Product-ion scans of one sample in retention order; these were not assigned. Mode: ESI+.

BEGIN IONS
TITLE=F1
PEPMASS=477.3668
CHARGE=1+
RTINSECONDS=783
460.410 999
459.255 666
417.134 341
392.791 308
445.426 301
419.197 290
357.152 268
391.925 184
441.231 163
405.293 158
400.166 121
413.492 117
193.059 110
362.295 106
END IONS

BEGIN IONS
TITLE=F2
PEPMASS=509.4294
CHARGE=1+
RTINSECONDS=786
356.210 999
154.115 314
478.427 305
492.466 142
491.414 70
123.066 41
479.432 25
357.328 22
448.993 18
426.729 16
497.279 14
185.035 14
339.143 11
419.306 10
END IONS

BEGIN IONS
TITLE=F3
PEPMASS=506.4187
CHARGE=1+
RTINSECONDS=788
419.201 999
488.507 216
447.057 51
418.093 35
489.440 33
446.263 32
421.010 21
364.434 18
497.475 18
409.389 18
252.306 17
485.992 17
391.052 16
448.433 16
END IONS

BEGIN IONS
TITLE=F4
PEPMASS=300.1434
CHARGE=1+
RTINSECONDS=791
241.095 999
259.016 587
215.049 339
164.939 287
225.248 264
242.120 215
106.041 201
203.059 139
80.943 97
END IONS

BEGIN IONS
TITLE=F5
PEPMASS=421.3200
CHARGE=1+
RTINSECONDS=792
126.982 999
277.037 939
276.068 887
128.060 686
295.089 580
294.188 480
274.988 474
85.014 417
293.363 227
71.059 222
129.070 205
148.884 201
403.291 157
149.969 129
END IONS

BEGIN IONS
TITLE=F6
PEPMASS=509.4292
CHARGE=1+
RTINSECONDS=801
356.253 999
154.072 346
478.357 244
357.270 94
451.268 73
492.450 36
491.368 35
123.063 28
343.204 27
449.390 21
490.478 18
338.290 17
477.479 17
479.500 15
END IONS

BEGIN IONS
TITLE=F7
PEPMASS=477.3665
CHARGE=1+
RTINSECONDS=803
459.268 999
460.252 491
337.171 399
431.388 219
284.023 212
417.405 209
361.023 184
360.089 139
321.259 126
251.951 101
240.189 99
357.326 95
338.007 95
356.319 94
END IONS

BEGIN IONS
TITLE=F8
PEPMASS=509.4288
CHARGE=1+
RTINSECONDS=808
356.267 999
478.366 309
154.048 292
357.268 59
491.397 49
492.449 40
479.456 32
449.304 29
123.010 27
155.055 23
354.285 13
438.115 12
451.423 11
369.375 11
END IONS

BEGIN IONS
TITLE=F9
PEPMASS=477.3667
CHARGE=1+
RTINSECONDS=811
459.416 999
419.048 339
460.414 336
392.807 292
337.138 255
432.267 208
441.262 142
391.370 134
401.299 111
390.303 97
405.129 92
351.437 80
389.400 78
123.123 76
END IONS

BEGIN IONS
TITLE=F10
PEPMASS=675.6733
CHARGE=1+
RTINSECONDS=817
184.073 999
185.076 295
186.077 149
338.340 38
124.999 26
321.314 19
303.306 15
END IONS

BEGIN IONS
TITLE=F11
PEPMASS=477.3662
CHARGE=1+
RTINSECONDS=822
337.189 999
459.328 656
460.296 596
351.306 230
419.227 216
360.322 189
417.314 158
370.996 146
394.976 103
241.127 102
418.290 100
123.104 97
395.994 88
394.280 86
END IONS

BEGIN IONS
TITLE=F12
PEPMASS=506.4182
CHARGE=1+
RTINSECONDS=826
419.201 999
488.403 96
489.358 49
417.945 39
447.261 27
417.096 24
450.212 21
446.281 18
145.115 17
473.502 17
420.927 15
421.896 15
475.254 15
250.263 13
END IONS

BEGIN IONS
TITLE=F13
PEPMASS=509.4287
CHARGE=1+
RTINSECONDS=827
356.215 999
154.053 301
478.320 293
357.272 59
491.413 47
479.391 35
123.048 31
449.418 25
492.452 19
490.488 15
426.999 13
END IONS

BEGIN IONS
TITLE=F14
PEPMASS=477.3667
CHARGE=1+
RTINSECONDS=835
460.257 999
337.140 681
459.336 658
417.129 272
461.098 253
445.486 239
441.359 187
255.257 166
247.291 145
466.777 126
401.232 119
372.126 117
357.057 112
420.363 97
END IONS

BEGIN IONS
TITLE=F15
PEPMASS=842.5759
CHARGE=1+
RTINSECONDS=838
757.600 999
784.638 223
782.507 219
824.073 177
562.432 146
815.601 142
785.316 138
798.608 128
604.116 126
667.975 123
606.462 116
522.254 113
806.431 108
725.053 108
END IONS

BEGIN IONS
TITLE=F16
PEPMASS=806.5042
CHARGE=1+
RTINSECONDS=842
588.346 999
806.497 840
370.179 629
241.163 97
589.297 17
219.194 16
END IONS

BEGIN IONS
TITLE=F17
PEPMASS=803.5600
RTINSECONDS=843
219.076 999
220.062 809
786.215 369
221.064 194
203.020 77
730.333 70
204.105 53
729.552 36
561.110 30
784.834 30
183.923 26
784.055 22
505.053 18
562.172 17
END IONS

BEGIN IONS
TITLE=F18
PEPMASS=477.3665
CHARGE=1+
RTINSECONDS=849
460.315 999
337.095 858
459.343 633
445.381 591
391.856 275
419.026 247
417.167 209
338.045 188
441.273 172
466.805 163
240.295 156
408.983 145
392.993 145
385.030 128
END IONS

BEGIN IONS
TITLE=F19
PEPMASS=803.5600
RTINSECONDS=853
219.127 999
220.139 783
786.517 245
221.193 218
785.849 179
730.207 92
204.125 63
203.091 55
803.571 44
784.765 31
184.061 26
506.220 24
674.321 24
783.905 20
END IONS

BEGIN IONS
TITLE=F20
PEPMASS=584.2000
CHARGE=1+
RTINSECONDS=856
535.109 999
237.060 231
239.129 145
534.321 116
238.055 109
373.140 39
371.282 31
313.157 27
387.104 23
311.070 21
567.427 21
312.070 17
533.209 11
END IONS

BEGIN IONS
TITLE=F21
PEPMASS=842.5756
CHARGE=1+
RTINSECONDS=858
783.479 999
757.310 869
754.273 697
479.141 685
806.284 667
614.474 592
722.231 552
784.349 410
824.593 328
480.115 257
724.400 256
825.650 222
747.224 213
561.969 213
END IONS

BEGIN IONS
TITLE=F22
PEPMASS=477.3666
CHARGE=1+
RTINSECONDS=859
460.202 999
337.021 551
459.255 497
445.315 379
441.306 212
338.145 189
416.990 175
379.025 139
419.181 122
138.866 117
313.294 103
293.081 101
468.764 80
432.840 79
END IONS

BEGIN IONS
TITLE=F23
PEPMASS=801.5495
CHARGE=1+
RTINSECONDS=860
184.073 999
219.174 460
185.076 120
618.457 83
146.981 82
125.000 30
214.154 21
108.888 19
468.799 19
142.030 18
280.805 18
204.143 18
170.039 18
132.046 18
END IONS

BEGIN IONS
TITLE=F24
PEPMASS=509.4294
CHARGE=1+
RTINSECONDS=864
509.435 999
356.318 676
154.082 183
478.376 162
479.468 40
491.501 21
492.442 14
123.111 13
424.159 11
449.503 10
338.339 7
450.824 7
END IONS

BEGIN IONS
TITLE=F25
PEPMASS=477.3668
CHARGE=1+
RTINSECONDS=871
460.353 999
459.427 664
445.354 387
393.049 277
356.440 260
417.211 254
337.137 217
419.514 177
418.899 175
418.194 125
461.424 104
449.412 103
138.045 101
346.176 96
END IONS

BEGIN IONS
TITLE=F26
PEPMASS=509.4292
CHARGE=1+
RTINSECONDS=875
356.257 999
478.338 250
154.069 243
123.049 46
491.458 24
357.330 23
449.342 20
467.453 15
451.271 11
479.363 11
END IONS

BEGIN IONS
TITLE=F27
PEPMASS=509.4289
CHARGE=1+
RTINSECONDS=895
356.260 999
154.081 313
478.387 281
357.350 81
491.372 56
492.296 22
479.442 15
155.037 12
END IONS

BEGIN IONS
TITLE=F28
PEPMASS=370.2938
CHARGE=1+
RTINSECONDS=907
123.013 999
154.112 373
199.219 271
217.195 145
81.024 124
98.096 114
339.328 70
311.285 57
161.166 52
121.080 48
244.286 46
230.205 46
203.172 46
287.280 41
END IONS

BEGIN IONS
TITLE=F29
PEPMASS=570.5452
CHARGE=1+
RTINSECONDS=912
272.222 999
225.087 403
254.202 168
553.395 125
134.935 111
496.366 111
328.227 83
271.300 70
149.044 68
122.949 54
207.131 53
120.995 52
371.152 50
137.013 49
END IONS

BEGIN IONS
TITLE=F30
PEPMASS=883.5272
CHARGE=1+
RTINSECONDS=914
282.947 999
623.448 932
601.449 380
641.516 75
883.530 25
265.022 24
865.370 14
284.037 11
823.722 11
END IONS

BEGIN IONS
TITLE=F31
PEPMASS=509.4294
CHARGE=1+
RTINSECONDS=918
356.319 999
154.041 287
478.367 253
491.308 61
357.231 40
123.149 26
449.399 16
479.337 16
492.423 15
338.313 12
448.772 11
END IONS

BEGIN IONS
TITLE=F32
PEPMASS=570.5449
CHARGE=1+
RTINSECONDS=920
272.215 999
225.124 508
254.292 206
328.259 141
496.448 114
134.973 84
149.019 78
271.244 70
137.057 64
121.071 58
122.991 53
207.069 51
514.267 42
153.101 41
END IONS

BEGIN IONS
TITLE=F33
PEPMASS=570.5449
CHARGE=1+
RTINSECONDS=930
570.551 999
225.163 355
254.310 182
135.005 88
496.511 82
271.273 75
514.347 72
207.124 47
149.048 46
123.103 44
137.068 43
151.146 36
121.068 36
163.175 28
END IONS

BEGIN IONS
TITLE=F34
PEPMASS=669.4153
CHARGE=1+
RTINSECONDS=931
499.236 999
555.300 845
484.134 459
573.742 440
167.060 432
253.746 425
194.139 424
599.306 413
120.923 406
549.181 373
224.930 372
END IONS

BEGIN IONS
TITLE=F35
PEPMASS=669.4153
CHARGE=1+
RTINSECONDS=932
651.310 999
611.279 968
610.464 523
652.385 296
633.143 283
499.311 250
309.161 195
308.164 194
612.186 169
534.546 163
584.205 156
275.344 119
382.376 119
283.281 114
END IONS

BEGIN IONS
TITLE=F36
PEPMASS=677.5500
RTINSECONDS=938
184.001 999
184.981 293
185.971 125
659.409 94
658.424 19
END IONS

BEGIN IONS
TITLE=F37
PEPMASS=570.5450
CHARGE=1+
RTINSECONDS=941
272.309 999
225.159 456
254.307 202
496.505 127
328.387 125
135.051 106
137.039 63
149.135 62
172.103 59
151.178 57
123.073 55
121.061 46
158.178 41
207.147 39
END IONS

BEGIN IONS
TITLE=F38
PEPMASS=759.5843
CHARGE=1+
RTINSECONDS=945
741.624 999
700.468 977
699.272 957
701.347 766
742.809 539
184.038 520
697.545 341
574.667 333
570.541 330
185.071 293
618.641 268
654.719 253
725.514 209
682.964 205
END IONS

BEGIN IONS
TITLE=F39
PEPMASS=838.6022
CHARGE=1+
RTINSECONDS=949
802.385 999
780.463 411
558.195 49
596.373 44
653.422 32
803.345 30
791.560 29
806.559 27
821.044 27
761.349 27
652.339 25
457.204 24
504.220 24
796.658 23
END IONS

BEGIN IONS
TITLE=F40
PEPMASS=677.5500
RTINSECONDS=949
184.073 999
185.077 281
186.077 129
124.999 20
END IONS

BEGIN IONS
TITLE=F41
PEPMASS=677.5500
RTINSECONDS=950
184.020 999
185.015 281
185.993 143
659.478 108
END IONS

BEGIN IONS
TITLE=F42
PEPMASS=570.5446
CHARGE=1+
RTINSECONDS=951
272.206 999
225.103 498
254.197 221
328.326 129
496.405 108
134.975 82
271.261 76
123.003 69
121.046 66
148.992 62
151.094 55
207.147 50
172.205 47
137.018 41
END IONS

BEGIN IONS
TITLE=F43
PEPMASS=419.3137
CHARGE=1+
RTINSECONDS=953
275.154 999
127.049 820
148.951 559
293.091 413
85.083 317
71.077 113
167.025 30
272.956 22
401.454 22
275.937 11
END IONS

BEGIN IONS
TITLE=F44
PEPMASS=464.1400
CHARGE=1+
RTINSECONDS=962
343.015 999
361.025 408
431.086 264
341.018 176
342.017 174
149.044 141
147.066 87
360.027 61
151.042 55
359.030 48
214.213 31
145.140 31
433.038 28
396.481 27
END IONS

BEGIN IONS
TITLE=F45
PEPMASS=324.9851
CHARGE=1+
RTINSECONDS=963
210.248 999
307.312 887
267.243 486
280.102 437
308.051 312
247.072 273
289.296 241
306.214 234
227.024 220
152.193 180
163.071 166
281.347 88
142.068 77
END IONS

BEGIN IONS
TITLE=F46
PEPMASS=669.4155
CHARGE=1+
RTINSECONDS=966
611.388 999
544.472 106
545.381 74
651.519 46
286.347 40
377.270 38
652.917 36
563.172 34
519.513 30
555.276 28
285.202 27
542.694 27
543.493 26
429.260 21
END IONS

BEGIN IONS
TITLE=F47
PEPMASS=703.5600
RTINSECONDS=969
183.956 999
184.958 335
185.972 121
685.472 119
684.512 19
END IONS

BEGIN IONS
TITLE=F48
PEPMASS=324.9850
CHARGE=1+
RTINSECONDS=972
307.302 999
227.250 589
264.301 481
249.295 355
233.022 339
109.054 327
167.185 316
282.346 313
237.178 276
306.011 230
156.101 226
281.270 217
268.874 208
241.183 207
END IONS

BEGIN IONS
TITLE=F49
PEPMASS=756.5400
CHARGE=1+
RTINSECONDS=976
183.989 999
184.988 242
571.493 113
186.066 102
570.753 16
615.464 14
END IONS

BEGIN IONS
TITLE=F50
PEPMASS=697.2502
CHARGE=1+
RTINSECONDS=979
638.443 999
516.577 329
517.522 290
679.406 209
534.476 141
535.484 93
680.438 90
514.441 88
654.370 69
518.455 52
504.668 42
639.572 40
519.589 39
555.333 37
END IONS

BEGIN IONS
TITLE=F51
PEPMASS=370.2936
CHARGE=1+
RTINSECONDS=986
122.993 999
154.030 508
199.040 351
361.389 336
98.070 149
81.071 114
217.125 102
134.977 93
339.270 89
149.076 68
257.195 65
161.113 64
353.187 60
243.268 58
END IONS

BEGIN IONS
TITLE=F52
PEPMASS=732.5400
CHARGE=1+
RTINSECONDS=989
183.983 999
185.010 303
186.023 104
END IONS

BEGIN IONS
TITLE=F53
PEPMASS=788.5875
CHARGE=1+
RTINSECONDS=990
184.073 999
502.330 205
262.255 52
647.510 46
371.369 38
384.154 36
324.400 35
135.125 34
113.857 32
365.736 32
642.313 31
134.151 31
111.012 30
269.288 30
END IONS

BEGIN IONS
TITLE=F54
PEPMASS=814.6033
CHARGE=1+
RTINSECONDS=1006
184.073 999
631.465 230
796.573 96
624.744 64
534.257 62
629.542 59
146.981 56
527.647 56
765.449 56
354.858 53
173.179 52
672.302 50
206.855 50
256.798 49
END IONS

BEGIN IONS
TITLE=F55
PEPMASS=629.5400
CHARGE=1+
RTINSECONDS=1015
342.294 999
341.307 608
343.281 398
269.226 61
270.223 61
203.140 33
271.305 30
204.235 27
344.311 25
340.658 22
396.373 21
185.099 14
199.173 14
171.149 13
END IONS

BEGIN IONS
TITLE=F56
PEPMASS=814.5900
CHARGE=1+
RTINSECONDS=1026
629.461 999
628.559 251
627.502 122
756.477 52
342.293 15
715.514 13
END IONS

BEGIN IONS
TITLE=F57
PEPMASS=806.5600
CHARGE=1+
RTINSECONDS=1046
746.468 999
747.393 337
184.002 312
622.453 181
745.646 123
623.443 68
621.546 32
END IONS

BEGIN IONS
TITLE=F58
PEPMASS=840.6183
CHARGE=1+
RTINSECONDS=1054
782.559 999
655.586 921
780.497 414
781.487 380
654.607 208
500.396 148
657.312 124
560.248 102
797.084 101
653.593 101
556.417 94
455.177 83
502.265 80
758.287 72
END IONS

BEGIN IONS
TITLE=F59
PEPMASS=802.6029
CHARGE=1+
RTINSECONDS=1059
184.073 999
619.466 210
146.982 121
502.333 75
444.220 75
683.455 73
185.077 68
445.225 62
797.684 39
174.829 38
526.015 37
735.518 37
520.421 36
215.091 36
END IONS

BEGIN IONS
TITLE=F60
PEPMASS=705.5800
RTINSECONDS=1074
184.022 999
185.006 302
186.027 116
687.534 99
686.491 27
END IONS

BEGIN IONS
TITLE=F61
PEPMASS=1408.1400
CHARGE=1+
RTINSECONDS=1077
704.550 999
703.612 922
887.590 728
886.595 524
888.573 211
705.521 205
718.571 41
717.580 31
686.563 30
685.548 28
367.150 17
807.632 13
702.278 10
END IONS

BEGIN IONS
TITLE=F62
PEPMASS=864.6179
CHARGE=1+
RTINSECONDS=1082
806.499 999
846.595 346
522.437 101
521.508 54
845.940 46
520.508 45
539.474 23
679.610 12
END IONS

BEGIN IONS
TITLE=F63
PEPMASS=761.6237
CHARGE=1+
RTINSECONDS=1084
184.059 999
702.532 828
743.580 818
633.959 533
732.461 277
478.306 225
703.505 209
526.354 175
744.453 161
719.463 152
599.470 146
701.911 145
622.037 136
621.052 134
END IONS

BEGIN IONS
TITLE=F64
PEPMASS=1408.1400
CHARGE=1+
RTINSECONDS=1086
704.573 999
703.553 895
887.595 790
886.551 530
705.553 262
888.598 206
717.539 37
718.604 37
685.560 33
686.529 32
367.103 18
719.624 14
END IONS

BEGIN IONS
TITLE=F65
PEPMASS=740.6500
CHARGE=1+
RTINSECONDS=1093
184.035 999
185.024 260
722.721 119
186.036 104
599.607 69
710.702 45
721.829 23
END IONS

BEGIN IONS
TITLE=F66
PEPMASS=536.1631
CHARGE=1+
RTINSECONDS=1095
281.051 999
415.036 463
299.061 430
149.045 334
147.065 213
341.017 164
326.965 139
221.084 126
344.976 99
223.063 86
359.028 69
503.107 28
167.055 25
355.069 25
END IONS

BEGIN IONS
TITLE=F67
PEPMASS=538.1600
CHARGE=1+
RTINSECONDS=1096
283.048 999
281.051 828
417.034 680
149.045 597
282.051 427
301.058 415
299.061 390
147.065 347
343.015 219
328.963 213
300.062 184
151.041 159
221.084 157
346.973 152
END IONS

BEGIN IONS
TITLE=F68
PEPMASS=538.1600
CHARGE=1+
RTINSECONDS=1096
521.022 999
505.000 465
282.971 158
280.980 124
520.180 105
281.983 67
503.985 35
298.998 22
300.970 21
416.954 12
END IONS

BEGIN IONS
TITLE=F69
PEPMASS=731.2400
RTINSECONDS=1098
184.017 999
682.144 505
185.021 233
712.623 106
237.049 68
681.523 66
713.615 37
238.149 30
186.020 21
END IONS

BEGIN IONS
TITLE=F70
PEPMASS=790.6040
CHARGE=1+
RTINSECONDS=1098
732.463 999
649.531 248
183.987 153
731.449 65
605.493 47
730.525 31
760.086 22
526.414 16
773.556 13
755.566 12
478.356 11
747.115 11
772.565 11
610.408 11
END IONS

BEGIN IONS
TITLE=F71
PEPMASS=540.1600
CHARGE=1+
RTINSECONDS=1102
523.015 999
507.088 430
282.954 157
522.108 70
284.980 62
283.953 43
281.935 38
280.959 31
506.241 30
301.070 21
302.069 11
END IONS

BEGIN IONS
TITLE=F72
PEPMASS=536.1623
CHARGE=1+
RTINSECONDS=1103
281.051 999
415.036 444
299.061 411
149.045 329
147.065 209
341.017 161
326.965 143
221.084 129
344.975 99
223.063 88
359.028 67
503.106 29
239.095 26
355.068 24
END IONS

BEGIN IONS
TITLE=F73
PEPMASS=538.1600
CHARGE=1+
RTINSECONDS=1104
283.048 999
281.051 872
417.034 796
149.044 558
301.058 411
282.051 374
299.060 344
147.065 335
343.015 215
221.084 182
328.963 177
300.062 175
151.041 172
346.974 128
END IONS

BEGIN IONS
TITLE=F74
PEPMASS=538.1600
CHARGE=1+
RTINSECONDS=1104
521.047 999
505.059 429
283.072 144
281.053 105
282.069 56
300.983 28
504.080 26
298.961 21
519.362 10
416.970 10
END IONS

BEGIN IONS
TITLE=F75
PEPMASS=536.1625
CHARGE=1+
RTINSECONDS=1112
281.050 999
299.061 432
149.044 368
415.035 365
147.065 233
326.965 171
341.017 160
344.975 117
221.084 116
223.063 91
359.027 70
239.094 30
225.042 28
167.055 25
END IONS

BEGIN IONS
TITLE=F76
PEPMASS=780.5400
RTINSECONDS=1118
597.484 999
146.981 642
721.478 578
575.501 274
319.197 58
510.694 57
408.833 55
174.810 52
712.385 51
99.901 50
123.026 50
541.310 46
END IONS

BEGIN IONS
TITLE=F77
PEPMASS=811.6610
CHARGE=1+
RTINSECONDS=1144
753.570 999
184.062 637
185.015 109
186.071 51
END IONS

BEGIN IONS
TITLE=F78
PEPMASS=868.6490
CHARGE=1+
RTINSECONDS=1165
810.561 999
808.425 79
809.513 34
683.580 24
528.245 18
530.463 17
727.046 17
733.493 16
529.210 15
811.626 13
747.014 13
584.464 10
END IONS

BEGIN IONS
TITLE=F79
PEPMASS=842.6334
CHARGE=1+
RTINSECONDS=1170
784.544 999
783.483 615
657.614 524
184.077 96
458.264 67
528.312 66
701.554 53
586.431 40
824.599 36
813.106 34
462.387 31
810.676 30
832.605 28
504.364 27
END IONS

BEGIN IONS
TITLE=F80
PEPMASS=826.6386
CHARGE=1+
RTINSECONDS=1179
768.506 999
767.464 509
641.631 310
725.564 211
183.936 186
808.652 154
764.444 148
464.340 117
766.447 110
544.233 94
405.268 91
653.349 81
817.694 80
629.630 79
END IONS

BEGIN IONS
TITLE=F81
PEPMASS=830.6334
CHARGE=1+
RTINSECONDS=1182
184.073 999
647.562 680
146.981 285
771.562 85
742.929 75
574.477 74
211.064 67
274.109 66
681.467 62
602.561 60
299.691 60
360.747 59
198.112 57
224.132 56
END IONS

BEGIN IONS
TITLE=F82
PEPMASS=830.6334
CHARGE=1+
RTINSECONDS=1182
771.420 999
772.416 382
647.451 159
184.055 118
794.446 76
798.448 66
504.275 53
502.311 38
812.645 38
702.225 36
770.677 35
791.629 33
743.140 30
550.198 26
END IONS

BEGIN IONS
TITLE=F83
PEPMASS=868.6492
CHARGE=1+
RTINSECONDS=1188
810.590 999
683.650 76
809.587 73
490.304 47
808.484 24
818.420 19
819.506 15
797.685 15
464.270 13
786.475 13
627.697 12
465.362 12
491.397 12
833.232 11
END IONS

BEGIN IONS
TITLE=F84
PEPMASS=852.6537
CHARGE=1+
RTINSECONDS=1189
794.509 999
793.602 340
711.494 283
735.526 177
792.692 177
833.670 136
767.726 133
816.623 122
184.030 98
835.502 97
629.489 77
669.681 75
823.760 67
611.705 66
END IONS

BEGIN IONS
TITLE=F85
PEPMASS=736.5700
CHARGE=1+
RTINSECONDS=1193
184.073 999
185.076 260
186.077 104
125.000 30
END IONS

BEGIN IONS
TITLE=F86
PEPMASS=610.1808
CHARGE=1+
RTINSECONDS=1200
355.069 999
221.084 334
281.051 234
400.984 165
266.999 154
285.009 153
149.045 122
415.036 108
299.061 95
147.065 76
239.095 67
326.965 36
418.995 31
489.055 28
END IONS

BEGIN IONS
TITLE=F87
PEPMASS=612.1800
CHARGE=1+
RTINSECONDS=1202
357.067 999
355.069 713
356.070 493
221.084 401
281.050 227
402.982 205
149.044 185
283.048 165
266.998 156
285.009 154
223.080 149
417.034 135
147.065 127
287.006 115
END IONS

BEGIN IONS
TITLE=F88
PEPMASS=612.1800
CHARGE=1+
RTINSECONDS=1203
357.038 999
355.068 607
356.061 419
579.179 66
221.047 55
373.055 55
283.024 41
281.127 39
595.203 37
371.077 27
223.104 25
222.167 24
267.006 21
417.132 20
END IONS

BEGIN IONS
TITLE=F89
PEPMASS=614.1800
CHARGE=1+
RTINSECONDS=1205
357.067 999
359.065 581
358.067 458
223.080 402
283.048 330
221.084 322
356.070 289
268.996 273
287.006 272
149.044 265
404.979 239
355.069 216
402.982 192
222.084 156
END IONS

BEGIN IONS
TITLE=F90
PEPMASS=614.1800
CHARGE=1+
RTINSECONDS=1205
357.091 999
359.083 638
358.106 478
356.088 252
355.099 184
581.178 73
373.151 53
283.041 52
375.173 36
597.242 34
223.198 33
281.034 31
222.179 29
221.199 25
END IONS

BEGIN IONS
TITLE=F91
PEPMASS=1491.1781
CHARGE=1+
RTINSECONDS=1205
943.570 999
760.545 788
731.539 493
774.636 99
745.502 27
713.540 24
884.582 17
914.609 14
1432.128 13
863.649 13
END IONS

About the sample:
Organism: Homo sapiens
MS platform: LTQ Velos ETD
Study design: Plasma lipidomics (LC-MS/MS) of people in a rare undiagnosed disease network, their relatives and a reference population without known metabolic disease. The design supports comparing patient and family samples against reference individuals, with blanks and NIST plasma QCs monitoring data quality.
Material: blood plasma
Clinical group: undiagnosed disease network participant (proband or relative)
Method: LC-MS/MS lipidomics positive mode
Data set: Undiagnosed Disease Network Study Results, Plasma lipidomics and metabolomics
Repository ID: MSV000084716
